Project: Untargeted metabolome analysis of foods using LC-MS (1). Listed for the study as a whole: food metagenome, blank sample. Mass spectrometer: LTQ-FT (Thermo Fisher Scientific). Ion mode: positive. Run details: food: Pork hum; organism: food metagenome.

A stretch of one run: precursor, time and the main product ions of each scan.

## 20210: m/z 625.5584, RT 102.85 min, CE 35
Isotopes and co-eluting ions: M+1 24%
551.5515 | 1.000
373.3200 | 0.445
569.0069 | 0.281
607.5486 | 0.160
351.3665 | 0.133
390.9132 | 0.130
311.2688 | 0.065
368.6910 | 0.062
371.3041 | 0.051
313.2323 | 0.050
335.6909 | 0.043
589.4338 | 0.040
576.4375 | 0.040
239.1424 | 0.038
552.3850 | 0.036
539.3925 | 0.033
294.1713 | 0.028
323.2484 | 0.025
592.7343 | 0.022

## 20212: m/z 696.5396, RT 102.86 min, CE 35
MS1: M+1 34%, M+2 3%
529.4638 | 1.000
629.6129 | 0.662
611.5031 | 0.600
489.5057 | 0.307
628.7092 | 0.130
547.4188 | 0.105
511.5033 | 0.086
678.2835 | 0.074
646.6948 | 0.069
471.3763 | 0.054
664.4667 | 0.053
593.6477 | 0.053
647.5425 | 0.052
515.3534 | 0.052
546.5214 | 0.047
335.3384 | 0.038
477.4459 | 0.036
527.4581 | 0.036
491.3635 | 0.035
437.4066 | 0.033
517.4799 | 0.030
507.3407 | 0.028
519.5781 | 0.023
545.3887 | 0.022
506.3840 | 0.021
367.3102 | 0.021

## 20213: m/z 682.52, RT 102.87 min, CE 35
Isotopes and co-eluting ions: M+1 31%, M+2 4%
585.6103 | 1.000
664.5366 | 0.796
615.4142 | 0.540
663.7645 | 0.435
647.4145 | 0.430
369.2903 | 0.410
425.3822 | 0.392
633.3184 | 0.382
529.4506 | 0.279
507.0471 | 0.265
646.4359 | 0.242
316.8873 | 0.238
545.9006 | 0.230
629.4483 | 0.215
489.5261 | 0.214
628.5697 | 0.203
571.5092 | 0.201
650.8805 | 0.199
492.1708 | 0.187
619.7805 | 0.157
665.7381 | 0.149
611.5341 | 0.137
589.5718 | 0.135
373.4307 | 0.132
407.7886 | 0.130
335.4158 | 0.128
552.3033 | 0.121
632.3110 | 0.121

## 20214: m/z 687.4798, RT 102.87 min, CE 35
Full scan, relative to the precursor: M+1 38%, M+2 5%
391.3185 | 1.000
335.2832 | 0.998
587.4501 | 0.795
547.5146 | 0.662
573.4337 | 0.578
669.5430 | 0.376
561.5001 | 0.181
375.3928 | 0.163
668.4039 | 0.143
353.3182 | 0.127
588.5056 | 0.111
574.7366 | 0.106
409.2335 | 0.094
548.4651 | 0.073
317.3613 | 0.064
576.5938 | 0.056
336.2811 | 0.055
575.5274 | 0.049
319.2185 | 0.044
603.3293 | 0.041
557.2108 | 0.039
670.7999 | 0.038
392.4526 | 0.037
333.1398 | 0.037
599.7332 | 0.035
569.4789 | 0.031
615.7674 | 0.031
434.3046 | 0.030

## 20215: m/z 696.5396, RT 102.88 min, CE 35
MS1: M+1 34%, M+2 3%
529.4509 | 1.000
629.4853 | 0.770
611.5358 | 0.547
489.3945 | 0.347
547.4205 | 0.122
630.5231 | 0.107
612.5739 | 0.101
530.4518 | 0.095
511.4296 | 0.094
678.3096 | 0.071
647.4521 | 0.069
471.4307 | 0.053
593.4626 | 0.050
515.4532 | 0.047
490.4918 | 0.043
335.1976 | 0.035
506.9518 | 0.033
437.4826 | 0.030
491.4408 | 0.027
517.5110 | 0.023
679.5947 | 0.022

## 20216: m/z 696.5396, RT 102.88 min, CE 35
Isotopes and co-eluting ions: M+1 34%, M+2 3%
630.5364 | 1.000
530.5000 | 0.976
612.5711 | 0.848
631.6038 | 0.538
490.4781 | 0.341
351.3173 | 0.338
613.5598 | 0.315
529.7115 | 0.303
627.6054 | 0.269
645.5084 | 0.259
277.1886 | 0.204
295.2335 | 0.199
531.4941 | 0.188
512.5150 | 0.180
489.4384 | 0.178
663.4590 | 0.170
648.4810 | 0.168
535.3804 | 0.168
548.4356 | 0.158
515.5118 | 0.149
533.3635 | 0.147
369.3113 | 0.137
528.9046 | 0.134
681.2643 | 0.116
629.7567 | 0.096
553.3366 | 0.092
611.6008 | 0.084
679.4498 | 0.082

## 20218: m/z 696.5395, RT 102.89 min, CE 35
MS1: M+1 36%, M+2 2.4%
529.4475 | 1.000
629.6208 | 0.604
611.6459 | 0.547
629.0182 | 0.324
489.4634 | 0.285
610.9987 | 0.149
547.5407 | 0.123
511.4115 | 0.109
678.4489 | 0.088
646.4802 | 0.083
647.4098 | 0.062
515.5236 | 0.061
593.5020 | 0.061
491.5099 | 0.056
471.4011 | 0.053
517.4749 | 0.052
437.4653 | 0.045
546.5891 | 0.044
527.4129 | 0.040
519.4482 | 0.038
506.5482 | 0.033
503.4903 | 0.033
555.2993 | 0.031
537.5383 | 0.031
335.3122 | 0.030
477.3520 | 0.028
664.4345 | 0.027
507.4144 | 0.026

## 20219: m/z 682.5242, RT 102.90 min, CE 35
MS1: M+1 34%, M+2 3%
664.6949 | 1.000
529.6270 | 0.770
646.8889 | 0.598
629.5050 | 0.597
369.2800 | 0.513
370.0387 | 0.397
611.6914 | 0.325
639.8358 | 0.311
403.3623 | 0.310
493.3095 | 0.299
609.8615 | 0.299
665.4973 | 0.275
507.1120 | 0.271
333.3046 | 0.269
506.3594 | 0.267
663.5479 | 0.263
347.2401 | 0.256
628.1182 | 0.235
651.5016 | 0.232
519.7010 | 0.221
459.2920 | 0.219
585.3196 | 0.206
335.3440 | 0.204
430.4819 | 0.203
637.0109 | 0.200
389.3903 | 0.188
386.2827 | 0.183
354.2479 | 0.182

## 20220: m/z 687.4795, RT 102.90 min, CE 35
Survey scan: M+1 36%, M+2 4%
391.3318 | 1.000
335.2767 | 0.876
547.4485 | 0.625
573.6232 | 0.390
587.4951 | 0.356
669.5879 | 0.328
375.2653 | 0.177
668.7559 | 0.116
548.5124 | 0.097
574.5921 | 0.080
561.2495 | 0.072
389.3463 | 0.056
353.2999 | 0.054
317.0380 | 0.049
529.3806 | 0.044
319.3008 | 0.043
575.6159 | 0.043
373.3094 | 0.042
374.2866 | 0.040
409.3110 | 0.040
588.4376 | 0.040
586.6392 | 0.038
603.6391 | 0.038
670.7039 | 0.037
616.2043 | 0.036
572.5393 | 0.034
392.3038 | 0.031
357.2960 | 0.031

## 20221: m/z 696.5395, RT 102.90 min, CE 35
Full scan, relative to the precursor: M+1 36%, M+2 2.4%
529.5347 | 1.000
630.5062 | 0.776
629.4642 | 0.771
530.5350 | 0.618
611.5482 | 0.577
612.5115 | 0.522
489.4943 | 0.424
490.4692 | 0.172
679.3747 | 0.142
547.4805 | 0.138
647.4901 | 0.130
528.8560 | 0.113
511.5483 | 0.101
512.5102 | 0.087
594.5807 | 0.087
471.4650 | 0.086
648.4786 | 0.083
515.4261 | 0.068
472.4080 | 0.065
548.3329 | 0.061
517.4247 | 0.056
271.2573 | 0.051
477.3544 | 0.049
503.4526 | 0.042
405.3482 | 0.040
543.5146 | 0.039
403.3777 | 0.034
501.7029 | 0.033

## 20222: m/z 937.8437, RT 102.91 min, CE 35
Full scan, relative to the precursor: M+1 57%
625.5508 | 1.000
642.9942 | 0.209
863.9573 | 0.064
373.1809 | 0.045
429.5187 | 0.038
666.1723 | 0.026
642.1041 | 0.023
665.4760 | 0.021

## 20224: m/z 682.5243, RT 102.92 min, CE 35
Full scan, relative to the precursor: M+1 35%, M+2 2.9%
369.4170 | 1.000
664.4311 | 0.924
663.5241 | 0.715
633.3145 | 0.588
585.4312 | 0.461
629.4396 | 0.356
425.3441 | 0.352
403.3140 | 0.333
529.1865 | 0.314
317.3275 | 0.294
597.4886 | 0.294
646.0698 | 0.223
615.8045 | 0.204
333.2697 | 0.194
665.6780 | 0.193
352.7819 | 0.191
518.4819 | 0.191
479.5519 | 0.185
389.4366 | 0.175
636.2182 | 0.174
623.5865 | 0.170
427.4618 | 0.163
473.4337 | 0.152
547.3522 | 0.150
625.6171 | 0.150
368.2252 | 0.150
426.2585 | 0.148
372.2627 | 0.143

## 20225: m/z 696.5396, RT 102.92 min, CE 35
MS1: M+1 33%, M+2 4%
529.4642 | 1.000
629.4948 | 0.915
611.5533 | 0.696
489.4003 | 0.331
647.3971 | 0.138
511.4820 | 0.137
547.3825 | 0.109
678.4089 | 0.093
630.5035 | 0.086
515.5104 | 0.077
471.4859 | 0.076
530.5228 | 0.066
507.2712 | 0.053
612.6728 | 0.048
527.4799 | 0.043
517.5208 | 0.042
477.3298 | 0.042
593.6712 | 0.042
679.5674 | 0.042
335.4105 | 0.040
519.5627 | 0.031
665.4163 | 0.030
490.4627 | 0.027
351.2700 | 0.023
555.6637 | 0.023
475.3256 | 0.023
334.7339 | 0.022
437.3898 | 0.021

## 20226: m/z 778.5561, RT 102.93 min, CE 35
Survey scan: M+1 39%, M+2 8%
760.5308 | 1.000
759.7861 | 0.302
507.2000 | 0.135
629.8758 | 0.114
495.3793 | 0.106
734.7267 | 0.095
647.5887 | 0.093
742.5906 | 0.085
533.5967 | 0.078
671.4055 | 0.067
679.8602 | 0.065
297.2613 | 0.061
732.4830 | 0.050
741.7039 | 0.040
761.7150 | 0.038
635.5891 | 0.037
479.7025 | 0.033
711.2455 | 0.033
625.4404 | 0.032
599.6711 | 0.029
221.0543 | 0.024
451.5542 | 0.024
556.9130 | 0.020

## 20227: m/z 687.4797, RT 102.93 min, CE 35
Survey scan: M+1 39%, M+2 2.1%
391.2630 | 1.000
335.2405 | 0.926
547.4235 | 0.658
573.4134 | 0.426
669.6986 | 0.319
587.4407 | 0.305
588.4794 | 0.291
548.4536 | 0.214
375.3313 | 0.197
336.1967 | 0.193
574.4899 | 0.177
670.6744 | 0.172
392.3375 | 0.129
337.2364 | 0.119
353.3776 | 0.109
393.4289 | 0.107
409.4918 | 0.069
671.5670 | 0.068
602.7455 | 0.061
561.5256 | 0.054
639.5427 | 0.053
603.6093 | 0.050
318.3189 | 0.042
569.5103 | 0.041
570.3910 | 0.039
589.4261 | 0.032
562.5198 | 0.032
354.3329 | 0.031

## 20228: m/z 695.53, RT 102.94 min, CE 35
627.4638 | 1.000
628.5743 | 0.985
645.4927 | 0.413
505.2951 | 0.383
609.5477 | 0.376
646.5706 | 0.365
664.3582 | 0.345
546.4548 | 0.305
610.5660 | 0.296
351.4004 | 0.235
333.1964 | 0.181
506.5253 | 0.174
527.4920 | 0.160
663.5081 | 0.148
545.5651 | 0.142
677.4658 | 0.138
335.3185 | 0.135
532.5027 | 0.123
676.3796 | 0.106
367.2850 | 0.100
334.7022 | 0.088
544.8173 | 0.084
529.5838 | 0.084
353.3290 | 0.080
253.3156 | 0.078
531.3743 | 0.078
535.4665 | 0.074
541.5599 | 0.071

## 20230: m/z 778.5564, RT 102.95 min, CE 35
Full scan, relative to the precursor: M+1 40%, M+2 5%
760.3339 | 1.000
718.3228 | 0.133
351.3576 | 0.083
546.0228 | 0.082
505.4662 | 0.067
647.1730 | 0.055
719.5745 | 0.051
628.8416 | 0.049
465.9457 | 0.031
734.8915 | 0.025
564.4468 | 0.025
629.7040 | 0.024

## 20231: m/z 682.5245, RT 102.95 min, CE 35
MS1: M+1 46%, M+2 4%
333.2675 | 1.000
665.6696 | 0.814
389.4191 | 0.482
627.7395 | 0.245
666.5236 | 0.217
430.4932 | 0.210
317.3190 | 0.197
585.5406 | 0.193
475.5124 | 0.183
561.5793 | 0.167
397.1813 | 0.158
664.4908 | 0.157
373.4506 | 0.152
347.3115 | 0.134
569.3941 | 0.132
623.4943 | 0.124
391.4343 | 0.123
469.0555 | 0.113
445.0962 | 0.103
480.2582 | 0.102
353.1539 | 0.098
642.6663 | 0.098
615.5493 | 0.094
597.4633 | 0.088
491.3440 | 0.087
567.5274 | 0.086
633.3410 | 0.083
426.4578 | 0.081

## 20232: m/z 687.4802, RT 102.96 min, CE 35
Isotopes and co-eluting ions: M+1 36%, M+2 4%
391.3917 | 1.000
335.3721 | 0.971
547.4460 | 0.699
587.4493 | 0.510
669.6708 | 0.369
588.5344 | 0.296
375.3471 | 0.250
573.4929 | 0.233
336.2466 | 0.226
574.5770 | 0.218
548.5410 | 0.181
337.3657 | 0.168
393.2826 | 0.154
392.2608 | 0.137
670.5594 | 0.136
319.3108 | 0.105
409.4349 | 0.103
353.3671 | 0.099
562.5634 | 0.079
561.5388 | 0.059
603.6523 | 0.047
575.4360 | 0.043
334.7598 | 0.040
317.1763 | 0.040
577.3915 | 0.039
545.3654 | 0.037
671.5399 | 0.036
436.3974 | 0.035

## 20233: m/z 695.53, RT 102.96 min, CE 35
628.5377 | 1.000
627.4604 | 0.890
645.4203 | 0.472
646.5909 | 0.466
505.5429 | 0.451
506.4670 | 0.310
609.6041 | 0.296
545.2646 | 0.295
664.3216 | 0.291
610.4827 | 0.249
663.3212 | 0.211
677.4897 | 0.206
546.4995 | 0.194
517.0336 | 0.139
504.8971 | 0.097
547.6878 | 0.096
277.2255 | 0.094
333.1446 | 0.087
543.6861 | 0.086
676.5688 | 0.081
337.3866 | 0.071
542.4368 | 0.070
518.7834 | 0.066
487.5818 | 0.065
541.3123 | 0.065
413.4844 | 0.064
529.7578 | 0.064
560.4456 | 0.061

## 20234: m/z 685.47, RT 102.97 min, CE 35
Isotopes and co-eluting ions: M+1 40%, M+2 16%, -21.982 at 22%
667.5096 | 1.000
545.4729 | 0.754
575.3698 | 0.739
391.3649 | 0.725
559.5793 | 0.579
333.3361 | 0.509
615.5714 | 0.507
373.3110 | 0.402
389.3456 | 0.385
335.3606 | 0.375
666.4145 | 0.309
587.6355 | 0.292
629.5764 | 0.271
668.6522 | 0.229
573.3735 | 0.228
599.5618 | 0.225
546.4737 | 0.208
317.2856 | 0.206
635.5023 | 0.167
557.5244 | 0.166
571.3468 | 0.147
585.5521 | 0.143
433.4561 | 0.139
531.6741 | 0.115
576.3979 | 0.114
627.9399 | 0.112
529.6358 | 0.106
558.5495 | 0.101

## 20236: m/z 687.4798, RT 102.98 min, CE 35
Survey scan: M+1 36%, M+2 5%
335.2568 | 1.000
391.3380 | 0.945
547.4571 | 0.613
669.5836 | 0.383
587.5877 | 0.383
336.2488 | 0.296
573.4955 | 0.287
670.6279 | 0.213
588.4808 | 0.181
574.6138 | 0.154
375.3027 | 0.154
548.4630 | 0.130
561.5154 | 0.122
393.3250 | 0.097
353.3942 | 0.094
409.2466 | 0.075
577.4960 | 0.074
603.5880 | 0.068
337.3116 | 0.063
529.6390 | 0.058
317.2015 | 0.056
319.2787 | 0.054
589.5258 | 0.032
602.9282 | 0.029
569.8146 | 0.028
559.4219 | 0.028
563.6931 | 0.024
251.1622 | 0.024

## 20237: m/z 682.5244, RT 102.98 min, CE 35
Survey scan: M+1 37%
333.2767 | 1.000
665.5208 | 0.247
389.3174 | 0.233
334.3082 | 0.213
317.3638 | 0.099
583.3711 | 0.097
651.5734 | 0.094
602.4045 | 0.092
585.3890 | 0.091
633.4719 | 0.089
526.2692 | 0.086
330.9896 | 0.080
599.6255 | 0.078
594.5980 | 0.073
573.7708 | 0.069
647.7446 | 0.069
353.6945 | 0.067
371.3930 | 0.065
572.9637 | 0.063
460.1225 | 0.062
347.3939 | 0.062
431.6755 | 0.059
598.3615 | 0.055
612.4667 | 0.054
387.2766 | 0.053
430.3359 | 0.053
642.1188 | 0.052
627.4164 | 0.047

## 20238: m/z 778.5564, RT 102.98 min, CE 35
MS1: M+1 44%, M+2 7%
760.2877 | 1.000
760.9803 | 0.100
746.8795 | 0.038
704.5650 | 0.037
529.1698 | 0.036
719.9380 | 0.033
631.7352 | 0.031
693.2395 | 0.031
647.3216 | 0.031
514.2993 | 0.025
506.4915 | 0.025
483.3896 | 0.025
357.2968 | 0.023
735.5956 | 0.021
465.2005 | 0.021
663.5464 | 0.021

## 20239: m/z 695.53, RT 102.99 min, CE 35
627.4908 | 1.000
645.4371 | 0.665
628.5510 | 0.567
505.3359 | 0.448
646.4628 | 0.266
663.4095 | 0.245
609.4791 | 0.222
545.3372 | 0.205
610.4962 | 0.203
506.4805 | 0.188
351.3030 | 0.178
664.4529 | 0.163
677.4505 | 0.147
527.4072 | 0.115
546.4008 | 0.106
676.3671 | 0.087
517.4696 | 0.078
518.5064 | 0.078
591.7525 | 0.075
547.4830 | 0.073
253.3009 | 0.060
277.2694 | 0.055
335.2481 | 0.049
501.4207 | 0.045
336.3353 | 0.045
333.3754 | 0.042
529.3965 | 0.039
535.4833 | 0.039

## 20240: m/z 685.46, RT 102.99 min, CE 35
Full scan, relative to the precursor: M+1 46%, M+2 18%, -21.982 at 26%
333.2454 | 1.000
545.5134 | 0.957
667.6660 | 0.894
335.2843 | 0.861
373.3820 | 0.747
571.3994 | 0.682
573.5265 | 0.504
559.3704 | 0.496
389.2751 | 0.423
575.6237 | 0.395
586.7406 | 0.382
546.3296 | 0.320
557.4683 | 0.292
317.1790 | 0.292
391.3466 | 0.267
433.4307 | 0.218
585.5319 | 0.203
334.0423 | 0.175
615.5721 | 0.164
666.3185 | 0.159
375.2929 | 0.154
351.1444 | 0.142
627.5680 | 0.137
349.2773 | 0.135
599.5977 | 0.134
617.6555 | 0.117
629.6489 | 0.115
587.5811 | 0.100

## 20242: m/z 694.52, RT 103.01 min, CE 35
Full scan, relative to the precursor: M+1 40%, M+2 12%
627.4545 | 1.000
645.6120 | 0.302
505.4985 | 0.287
663.4738 | 0.227
609.5316 | 0.223
545.4670 | 0.184
644.8303 | 0.094
676.4677 | 0.082
504.8970 | 0.060
351.3046 | 0.058
523.2471 | 0.051
527.5148 | 0.047
553.1057 | 0.041
535.3431 | 0.032
591.4984 | 0.032
335.3358 | 0.031
541.6092 | 0.031
547.4115 | 0.031
529.4333 | 0.030
276.9894 | 0.028
333.0704 | 0.028
675.8649 | 0.028
569.6703 | 0.025
367.3970 | 0.024
352.8257 | 0.023
515.4915 | 0.023
517.4078 | 0.022
253.2209 | 0.020

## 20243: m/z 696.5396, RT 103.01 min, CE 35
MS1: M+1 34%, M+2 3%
630.4759 | 1.000
530.5135 | 0.917
612.5351 | 0.754
631.4758 | 0.666
645.5015 | 0.332
351.3166 | 0.313
613.7159 | 0.284
531.5634 | 0.254
529.6299 | 0.244
490.5080 | 0.228
489.3965 | 0.223
277.3086 | 0.171
663.4023 | 0.165
535.4371 | 0.164
648.7296 | 0.140
627.6151 | 0.134
680.4388 | 0.133
533.5445 | 0.123
512.3768 | 0.120
681.4705 | 0.111
515.7156 | 0.110
679.2672 | 0.101
353.3629 | 0.099
518.5613 | 0.090
611.5631 | 0.087
517.5063 | 0.080
369.2641 | 0.080
295.1421 | 0.079

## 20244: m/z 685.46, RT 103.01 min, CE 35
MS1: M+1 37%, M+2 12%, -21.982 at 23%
545.4957 | 1.000
335.2276 | 0.672
373.3701 | 0.651
667.4172 | 0.645
575.6144 | 0.561
333.2441 | 0.553
557.5529 | 0.494
389.2496 | 0.403
391.3911 | 0.367
559.4780 | 0.364
573.6773 | 0.301
585.4449 | 0.259
317.3198 | 0.242
375.3431 | 0.179
615.4037 | 0.178
571.5117 | 0.126
617.4341 | 0.085
599.7216 | 0.084
546.6143 | 0.080
319.3938 | 0.080
349.3180 | 0.076
588.6284 | 0.075
666.2843 | 0.075
572.9592 | 0.073
407.3455 | 0.073
390.3435 | 0.067
629.3160 | 0.063
627.5303 | 0.057

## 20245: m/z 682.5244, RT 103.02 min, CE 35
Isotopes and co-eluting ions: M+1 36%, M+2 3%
665.4598 | 1.000
333.2453 | 0.985
389.2670 | 0.494
373.3177 | 0.181
625.5093 | 0.170
648.5358 | 0.164
334.4006 | 0.146
547.3756 | 0.131
573.5076 | 0.111
390.4792 | 0.107
637.4935 | 0.103
651.7209 | 0.103
425.7651 | 0.102
511.5559 | 0.096
603.5452 | 0.083
609.0667 | 0.081
513.6046 | 0.080
615.6137 | 0.075
629.0090 | 0.074
418.7158 | 0.072
535.1080 | 0.067
405.6849 | 0.063
599.4119 | 0.063
667.9551 | 0.062
494.5370 | 0.060
601.3714 | 0.059
311.3517 | 0.059
555.5826 | 0.054

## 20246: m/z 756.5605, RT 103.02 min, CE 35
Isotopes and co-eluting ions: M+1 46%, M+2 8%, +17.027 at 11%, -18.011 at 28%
738.5530 | 1.000
710.4057 | 0.612
469.5104 | 0.504
689.5147 | 0.398
711.2534 | 0.381
565.5059 | 0.335
479.1972 | 0.284
430.7881 | 0.210
368.0496 | 0.198
479.9657 | 0.188
707.3994 | 0.183
594.9623 | 0.181
424.1752 | 0.173
682.6821 | 0.154
630.1046 | 0.136
587.6954 | 0.133
475.4440 | 0.128
620.9766 | 0.127
343.1666 | 0.119
437.4584 | 0.109
332.3994 | 0.105
515.7591 | 0.105
492.6640 | 0.096
411.4432 | 0.091
403.3103 | 0.084
352.7780 | 0.083
575.4772 | 0.082
267.0723 | 0.081

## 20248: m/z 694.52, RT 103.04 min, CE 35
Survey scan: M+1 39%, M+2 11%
627.4437 | 1.000
505.3437 | 0.523
645.3078 | 0.499
609.5547 | 0.268
663.4274 | 0.262
545.4359 | 0.243
333.3888 | 0.085
676.7625 | 0.079
517.3748 | 0.056
353.1619 | 0.054
275.2896 | 0.040
541.5922 | 0.035
553.4232 | 0.033
529.3218 | 0.025
641.4163 | 0.024
515.8370 | 0.024
503.4224 | 0.024
489.5742 | 0.022
449.4943 | 0.022
291.1072 | 0.021
293.1090 | 0.020

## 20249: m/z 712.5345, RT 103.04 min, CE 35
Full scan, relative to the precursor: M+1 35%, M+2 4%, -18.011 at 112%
645.4940 | 1.000
277.1603 | 0.703
627.5193 | 0.648
612.4941 | 0.454
530.5822 | 0.438
630.6390 | 0.434
295.2780 | 0.354
663.5511 | 0.353
351.3638 | 0.301
626.7906 | 0.292
644.5112 | 0.280
662.6352 | 0.263
563.4951 | 0.243
241.1143 | 0.242
367.3600 | 0.211
681.0067 | 0.201
353.3702 | 0.188
613.6954 | 0.186
631.6487 | 0.172
535.3867 | 0.169
369.4513 | 0.168
531.6483 | 0.165
545.3713 | 0.156
561.4122 | 0.151
335.2876 | 0.151
512.4376 | 0.136
533.4760 | 0.122
507.2333 | 0.121

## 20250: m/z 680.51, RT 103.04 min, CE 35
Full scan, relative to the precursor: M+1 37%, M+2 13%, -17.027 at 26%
627.3834 | 1.000
645.5468 | 0.919
369.3682 | 0.912
662.5214 | 0.887
613.6491 | 0.774
505.2037 | 0.650
644.6660 | 0.597
631.1877 | 0.547
367.2792 | 0.469
423.3051 | 0.457
489.9091 | 0.444
368.2170 | 0.383
661.7436 | 0.369
545.3997 | 0.301
569.1235 | 0.281
488.5057 | 0.274
447.3760 | 0.271
617.3903 | 0.262
331.2763 | 0.248
451.5231 | 0.217
625.6652 | 0.216
564.7855 | 0.214
445.4141 | 0.213
403.3975 | 0.212
507.4943 | 0.210
648.6821 | 0.193
547.5961 | 0.180
227.0059 | 0.173

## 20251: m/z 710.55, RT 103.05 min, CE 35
529.4721 | 1.000
611.4171 | 0.725
629.6436 | 0.709
643.5689 | 0.344
628.5565 | 0.295
661.5342 | 0.275
489.4207 | 0.266
692.5186 | 0.212
660.5831 | 0.155
547.2452 | 0.149
593.4923 | 0.147
646.0906 | 0.117
625.5560 | 0.117
471.3019 | 0.103
511.5215 | 0.101
647.3923 | 0.096
691.7079 | 0.082
506.4251 | 0.073
477.5110 | 0.068
517.5065 | 0.068
679.3694 | 0.067
561.4668 | 0.062
505.2388 | 0.061
543.5261 | 0.055
545.4543 | 0.055
227.0568 | 0.052
608.9048 | 0.050
491.3980 | 0.049

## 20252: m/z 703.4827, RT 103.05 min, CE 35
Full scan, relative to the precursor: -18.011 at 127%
335.2516 | 1.000
391.3828 | 0.901
577.5236 | 0.613
351.2698 | 0.490
685.4655 | 0.422
591.4855 | 0.380
407.2802 | 0.362
575.5683 | 0.296
573.5438 | 0.266
367.3388 | 0.240
684.5924 | 0.171
563.3991 | 0.103
589.5624 | 0.095
619.3021 | 0.094
592.6830 | 0.091
533.5473 | 0.091
423.2672 | 0.087
667.5301 | 0.080
603.5964 | 0.079
653.4901 | 0.076
617.4719 | 0.072
349.2888 | 0.069
675.0837 | 0.066
547.5937 | 0.065
365.2742 | 0.062
618.4583 | 0.060
375.3545 | 0.055
686.4904 | 0.054

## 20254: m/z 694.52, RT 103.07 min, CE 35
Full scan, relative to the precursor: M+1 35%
627.5984 | 1.000
645.4520 | 0.533
505.4409 | 0.513
663.4215 | 0.276
545.3888 | 0.256
609.4562 | 0.196
644.8242 | 0.113
351.2590 | 0.105
527.5137 | 0.055
626.3323 | 0.054
335.4103 | 0.049
535.4302 | 0.044
676.2260 | 0.043
353.1025 | 0.035
541.4079 | 0.033
489.3120 | 0.032
515.5623 | 0.032
569.7350 | 0.031
369.3771 | 0.030
509.5239 | 0.029
333.1895 | 0.029
553.3546 | 0.029
379.4435 | 0.029
523.7609 | 0.028
349.4327 | 0.027
591.5321 | 0.026
520.8954 | 0.026
513.4129 | 0.026

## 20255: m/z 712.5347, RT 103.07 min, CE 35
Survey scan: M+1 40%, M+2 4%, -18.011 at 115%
645.7271 | 1.000
630.6059 | 0.746
530.0681 | 0.725
644.8732 | 0.605
277.2853 | 0.515
627.7032 | 0.504
295.1782 | 0.441
631.6548 | 0.434
545.4833 | 0.383
613.6533 | 0.365
663.4985 | 0.354
693.4977 | 0.353
259.3043 | 0.336
353.3020 | 0.318
612.6679 | 0.284
681.6818 | 0.277
662.3467 | 0.228
694.7576 | 0.221
535.4933 | 0.205
515.4072 | 0.203
367.2944 | 0.201
489.4492 | 0.195
527.3242 | 0.193
351.2994 | 0.193
512.6211 | 0.169
533.4307 | 0.164
333.4040 | 0.163
519.8553 | 0.160

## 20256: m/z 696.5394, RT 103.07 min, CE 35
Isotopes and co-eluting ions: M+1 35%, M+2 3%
631.5948 | 1.000
530.5336 | 0.535
630.6696 | 0.464
490.4821 | 0.398
613.6407 | 0.380
645.4100 | 0.375
531.5794 | 0.361
663.5812 | 0.233
529.4135 | 0.211
629.7748 | 0.204
612.5756 | 0.197
535.5562 | 0.189
351.3411 | 0.181
627.6787 | 0.176
649.4418 | 0.151
513.6155 | 0.145
489.3478 | 0.132
681.0826 | 0.127
295.0479 | 0.117
681.7467 | 0.112
384.2240 | 0.110
491.4120 | 0.102
553.5298 | 0.094
533.7443 | 0.088
512.2856 | 0.087
505.6132 | 0.081
679.3063 | 0.080
549.5833 | 0.077

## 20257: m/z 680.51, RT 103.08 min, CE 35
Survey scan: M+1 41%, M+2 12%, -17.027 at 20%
663.2467 | 1.000
645.2090 | 0.869
627.5683 | 0.584
367.4062 | 0.536
631.4551 | 0.473
662.3449 | 0.446
423.3401 | 0.365
649.4172 | 0.359
545.7324 | 0.334
661.3836 | 0.322
613.5406 | 0.305
505.5192 | 0.287
606.5098 | 0.285
333.3778 | 0.233
369.3486 | 0.216
603.7553 | 0.195
626.5319 | 0.194
612.4269 | 0.192
335.2654 | 0.182
599.4833 | 0.180
399.4763 | 0.161
623.7466 | 0.161
551.4827 | 0.159
368.2668 | 0.159
465.5253 | 0.152
424.1849 | 0.146
657.0714 | 0.141
524.3840 | 0.138

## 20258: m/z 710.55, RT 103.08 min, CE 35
629.6602 | 1.000
529.4852 | 0.587
611.6747 | 0.389
643.5361 | 0.278
547.4225 | 0.260
662.0532 | 0.207
625.5595 | 0.172
628.9466 | 0.156
543.2161 | 0.105
471.5559 | 0.103
657.4276 | 0.101
337.4188 | 0.095
692.7500 | 0.094
515.6221 | 0.090
607.3467 | 0.089
521.4933 | 0.083
675.4672 | 0.078
477.5415 | 0.073
519.7197 | 0.071
491.5544 | 0.067
670.3522 | 0.066
600.9714 | 0.052
445.6524 | 0.048
523.1487 | 0.046
489.0563 | 0.040
464.7985 | 0.039
435.7558 | 0.038
437.2005 | 0.037

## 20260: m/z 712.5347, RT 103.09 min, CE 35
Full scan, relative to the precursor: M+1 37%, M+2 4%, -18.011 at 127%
645.5744 | 1.000
351.4066 | 0.575
277.1948 | 0.451
627.7220 | 0.435
663.6933 | 0.346
630.5248 | 0.335
530.4753 | 0.325
612.5341 | 0.295
631.5787 | 0.283
529.2547 | 0.235
627.0617 | 0.229
531.5625 | 0.229
644.6100 | 0.219
694.5826 | 0.217
563.3898 | 0.208
505.4991 | 0.204
241.2109 | 0.204
295.3469 | 0.194
693.6118 | 0.186
613.7377 | 0.185
369.3602 | 0.179
507.3205 | 0.173
517.3901 | 0.164
545.4363 | 0.156
353.3312 | 0.152
543.7192 | 0.119
259.1242 | 0.115
513.3843 | 0.114

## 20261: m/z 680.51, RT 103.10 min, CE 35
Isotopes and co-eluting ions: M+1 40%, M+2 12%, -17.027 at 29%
662.5422 | 1.000
367.3034 | 0.598
423.3978 | 0.580
661.4347 | 0.519
648.9550 | 0.350
545.5721 | 0.312
627.6524 | 0.305
645.6498 | 0.289
637.6667 | 0.267
631.4943 | 0.242
599.6912 | 0.230
547.4393 | 0.195
277.3077 | 0.190
335.1751 | 0.183
506.9470 | 0.177
309.9783 | 0.172
369.2455 | 0.155
447.5175 | 0.149
613.0607 | 0.149
368.2446 | 0.146
259.2232 | 0.144
341.2653 | 0.139
619.6840 | 0.135
351.2955 | 0.131
350.3954 | 0.130
508.5627 | 0.124
663.5694 | 0.124
621.4505 | 0.122

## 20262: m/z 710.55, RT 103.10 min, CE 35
529.4611 | 1.000
629.6120 | 0.952
611.5074 | 0.740
628.6663 | 0.317
489.3409 | 0.279
643.5380 | 0.262
661.6563 | 0.222
692.4113 | 0.172
527.5224 | 0.149
642.8689 | 0.140
515.4980 | 0.134
646.8134 | 0.134
664.6028 | 0.129
625.4247 | 0.124
506.4761 | 0.120
547.5609 | 0.114
511.5139 | 0.111
546.8060 | 0.108
518.8716 | 0.106
665.4617 | 0.106
679.2310 | 0.093
471.3496 | 0.093
545.3118 | 0.083
647.5469 | 0.079
499.5704 | 0.079
561.3760 | 0.079
353.3896 | 0.078
355.0060 | 0.076

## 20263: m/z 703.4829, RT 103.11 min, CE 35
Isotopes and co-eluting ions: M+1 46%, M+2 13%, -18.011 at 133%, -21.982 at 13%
391.3470 | 1.000
335.1311 | 0.867
577.5430 | 0.691
351.3665 | 0.496
573.4456 | 0.372
575.4325 | 0.344
685.6133 | 0.313
591.3314 | 0.302
684.6281 | 0.300
407.3303 | 0.296
367.1588 | 0.287
589.3438 | 0.194
561.5192 | 0.161
617.4930 | 0.160
405.2853 | 0.151
603.5331 | 0.144
423.2786 | 0.131
503.3916 | 0.124
533.4924 | 0.117
515.4271 | 0.108
574.5569 | 0.107
647.3581 | 0.105
592.7884 | 0.098
349.3804 | 0.096
635.4951 | 0.090
631.4965 | 0.089
560.8250 | 0.081
549.6501 | 0.064

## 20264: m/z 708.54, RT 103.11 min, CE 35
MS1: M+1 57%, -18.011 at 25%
627.4658 | 1.000
505.3398 | 0.702
645.3857 | 0.354
545.5057 | 0.326
663.2784 | 0.305
659.6942 | 0.293
689.7735 | 0.277
659.0350 | 0.229
351.2526 | 0.215
609.4859 | 0.169
677.4461 | 0.120
690.7593 | 0.099
517.3192 | 0.095
409.4917 | 0.094
626.2934 | 0.091
623.4045 | 0.090
553.4609 | 0.085
559.5917 | 0.076
353.1236 | 0.073
641.4412 | 0.070
369.2740 | 0.068
640.4130 | 0.068
367.4247 | 0.065
591.6169 | 0.062
536.5317 | 0.062
535.2707 | 0.062
333.2972 | 0.061
527.6778 | 0.059

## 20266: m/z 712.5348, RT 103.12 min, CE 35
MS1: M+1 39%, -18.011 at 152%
645.4761 | 1.000
627.5833 | 0.691
351.2513 | 0.562
277.1463 | 0.493
295.2067 | 0.440
663.3683 | 0.368
545.5422 | 0.360
646.5816 | 0.359
694.4575 | 0.279
631.5486 | 0.249
353.3201 | 0.236
368.7789 | 0.204
563.3188 | 0.204
664.3844 | 0.203
259.2282 | 0.188
279.2618 | 0.183
369.4468 | 0.180
533.5645 | 0.178
367.3293 | 0.171
535.5103 | 0.162
507.4118 | 0.157
681.3630 | 0.146
546.8248 | 0.140
628.6296 | 0.139
293.2894 | 0.130
531.4740 | 0.130
505.3920 | 0.125
352.1754 | 0.124

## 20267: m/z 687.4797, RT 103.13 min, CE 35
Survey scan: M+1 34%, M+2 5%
337.3783 | 1.000
393.4471 | 0.692
391.3629 | 0.690
671.5452 | 0.662
548.4367 | 0.590
670.6682 | 0.510
336.3508 | 0.507
335.4064 | 0.499
574.2892 | 0.498
392.4042 | 0.363
588.7526 | 0.323
559.5428 | 0.237
604.3747 | 0.219
575.6419 | 0.217
561.4692 | 0.179
394.3794 | 0.151
603.4703 | 0.151
587.9554 | 0.149
546.3276 | 0.139
560.7362 | 0.106
672.7099 | 0.094
564.1406 | 0.088
621.6794 | 0.083
320.3927 | 0.082
338.2750 | 0.080
661.2495 | 0.077
644.8278 | 0.077
631.7203 | 0.075

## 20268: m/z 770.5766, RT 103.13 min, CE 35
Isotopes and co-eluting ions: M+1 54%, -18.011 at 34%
335.2829 | 1.000
336.1550 | 0.654
351.3792 | 0.633
622.2581 | 0.624
722.6474 | 0.382
384.0131 | 0.378
352.1031 | 0.365
229.1827 | 0.287
353.4133 | 0.286
277.1770 | 0.259
739.9141 | 0.255
753.3796 | 0.254
458.5281 | 0.248
354.2438 | 0.240
521.7659 | 0.199
399.7915 | 0.195
545.5333 | 0.193
685.4454 | 0.180
704.6036 | 0.171
546.5678 | 0.162
469.4319 | 0.162
604.6155 | 0.161
369.4282 | 0.156
721.5825 | 0.145
690.7143 | 0.140
575.6885 | 0.136
689.9096 | 0.130
241.0793 | 0.129

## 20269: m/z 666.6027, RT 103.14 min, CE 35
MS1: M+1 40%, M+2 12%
328.2785 | 1.000
648.5485 | 0.712
617.4894 | 0.488
649.3370 | 0.184
585.2744 | 0.144
610.5868 | 0.127
605.4025 | 0.115
506.3878 | 0.095
647.5167 | 0.094
620.5773 | 0.088
522.5723 | 0.083
313.2394 | 0.069
249.1560 | 0.068
353.4247 | 0.058
478.7614 | 0.058
643.2612 | 0.057
602.9698 | 0.052
599.7559 | 0.044
336.3569 | 0.042
365.3184 | 0.039
630.5543 | 0.036
564.5642 | 0.034
621.4893 | 0.032
310.3715 | 0.026
619.9586 | 0.024

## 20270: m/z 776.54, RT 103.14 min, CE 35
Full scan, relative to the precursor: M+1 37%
758.5466 | 1.000
505.4708 | 0.972
627.2943 | 0.726
645.2890 | 0.322
731.7820 | 0.197
487.1038 | 0.194
759.4101 | 0.194
523.0242 | 0.188
510.2308 | 0.181
417.5085 | 0.153
462.4979 | 0.132
603.3497 | 0.125
217.1295 | 0.116
529.7310 | 0.116
708.2073 | 0.113
665.4694 | 0.113
644.4828 | 0.100
545.3019 | 0.099
747.4263 | 0.089
450.1937 | 0.087
508.6835 | 0.086
358.8725 | 0.086
295.2383 | 0.085
601.1477 | 0.081
740.6102 | 0.081
689.7108 | 0.077
524.7720 | 0.076
613.8986 | 0.074
